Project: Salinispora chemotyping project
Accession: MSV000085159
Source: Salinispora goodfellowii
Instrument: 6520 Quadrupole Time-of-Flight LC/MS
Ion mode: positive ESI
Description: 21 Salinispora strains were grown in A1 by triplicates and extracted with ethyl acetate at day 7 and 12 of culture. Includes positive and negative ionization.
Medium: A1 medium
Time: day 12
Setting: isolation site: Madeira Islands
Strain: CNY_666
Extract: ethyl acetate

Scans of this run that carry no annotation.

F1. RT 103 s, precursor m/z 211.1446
strong (>30%): 113.072 114.091 155.152 211.146
medium (5-30%): 113.091 138.125 154.070 183.136
weak (<5%): 154.134 183.196

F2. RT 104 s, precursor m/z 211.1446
strong (>30%): 138.129 168.119 211.147
medium (5-30%): 154.074 155.149 183.145
weak (<5%): 167.153

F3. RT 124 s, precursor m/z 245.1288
strong (>30%): 120.080 154.071 245.128
medium (5-30%): 184.076
weak (<5%): 120.154 168.146 217.145

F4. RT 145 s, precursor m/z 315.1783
strong (>30%): 163.071 207.098 239.126
medium (5-30%): 163.153 164.072 176.163 177.088 197.100 207.038 283.150

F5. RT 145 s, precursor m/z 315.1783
strong (>30%): 163.074 164.062 177.086
medium (5-30%): 162.192 169.096
weak (<5%): 163.171 169.125

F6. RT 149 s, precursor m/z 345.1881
strong (>30%): 163.072 209.107 239.125
medium (5-30%): 177.084 206.971 207.071 209.134 239.059 239.163 269.149

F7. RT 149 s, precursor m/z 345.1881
strong (>30%): 109.047 163.074 177.087 207.100
medium (5-30%): 102.872 176.990 179.112 207.133 209.118 209.147

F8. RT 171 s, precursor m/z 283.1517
strong (>30%): 177.089
medium (5-30%): 178.095 209.114
weak (<5%): 177.190 178.127

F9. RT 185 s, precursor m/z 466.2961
strong (>30%): 105.031 107.091 133.099 143.083 146.104 159.115 170.112 173.129 176.118 197.137

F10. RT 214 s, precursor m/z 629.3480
strong (>30%): 207.100 283.149 284.156
medium (5-30%): 177.087 206.194 207.231 244.138 254.137 315.067 315.172

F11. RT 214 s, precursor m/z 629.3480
strong (>30%): 177.090 207.096 253.140
medium (5-30%): 177.120 177.218 207.121
weak (<5%): 541.611

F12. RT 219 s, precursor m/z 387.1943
strong (>30%): 331.131 387.191
medium (5-30%): 175.014 332.132
weak (<5%): 275.070 331.048 331.082

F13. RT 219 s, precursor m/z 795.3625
strong (>30%): 409.174 795.357
medium (5-30%): 791.317
weak (<5%): 410.292 736.457 793.783

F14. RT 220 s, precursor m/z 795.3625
strong (>30%): 409.172 795.354
medium (5-30%): 283.134 410.122 410.181
weak (<5%): 409.263

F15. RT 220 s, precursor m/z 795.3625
strong (>30%): 409.178
medium (5-30%): 409.876 410.181 410.207
weak (<5%): 409.059

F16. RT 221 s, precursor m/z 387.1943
strong (>30%): 175.016 275.074 331.131
medium (5-30%): 101.058 123.101 175.111 231.083 332.126
weak (<5%): 227.049 384.929

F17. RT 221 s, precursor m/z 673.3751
strong (>30%): 283.149 359.203 673.376
medium (5-30%): 284.155 359.170
weak (<5%): 283.272 359.310

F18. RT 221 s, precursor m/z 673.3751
strong (>30%): 207.097 283.152 359.203
medium (5-30%): 177.089 284.152 284.167 329.178 329.199 360.197 673.379

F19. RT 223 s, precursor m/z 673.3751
strong (>30%): 359.202 673.373
medium (5-30%): 283.141 283.158 330.180 359.256 359.653 359.982 595.020 670.307

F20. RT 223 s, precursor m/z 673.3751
strong (>30%): 207.097 283.152
medium (5-30%): 177.083 205.921 329.193 357.420 359.200 360.209

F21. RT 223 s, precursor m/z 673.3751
strong (>30%): 177.090 207.097
medium (5-30%): 178.125 283.146 340.140
weak (<5%): 178.801

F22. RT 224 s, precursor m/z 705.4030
strong (>30%): 283.149 359.207
medium (5-30%): 207.105 318.175 359.233 360.194 599.346 673.376
weak (<5%): 281.761 283.287

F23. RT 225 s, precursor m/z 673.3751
strong (>30%): 359.205
medium (5-30%): 283.153 360.214 673.376
weak (<5%): 131.003 367.342 446.657 551.911 669.605 670.568

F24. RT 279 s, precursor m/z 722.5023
strong (>30%): 722.505
medium (5-30%): 142.045 705.474 706.474
weak (<5%): 222.070 317.251 448.859 647.920 705.551 711.506

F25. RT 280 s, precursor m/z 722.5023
strong (>30%): 705.485 722.508
medium (5-30%): 127.144 145.107 147.080 391.275 401.145 573.387 617.418 719.405

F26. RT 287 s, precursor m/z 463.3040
strong (>30%): 463.298
medium (5-30%): 460.366
weak (<5%): 295.852 461.102

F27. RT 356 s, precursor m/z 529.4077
strong (>30%): 529.409
medium (5-30%): 399.929
weak (<5%): 195.233 288.890 309.863 525.847 527.123

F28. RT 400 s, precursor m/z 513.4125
strong (>30%): 513.411
medium (5-30%): 409.183
weak (<5%): 102.060 147.913 246.263 501.198 510.744 511.495
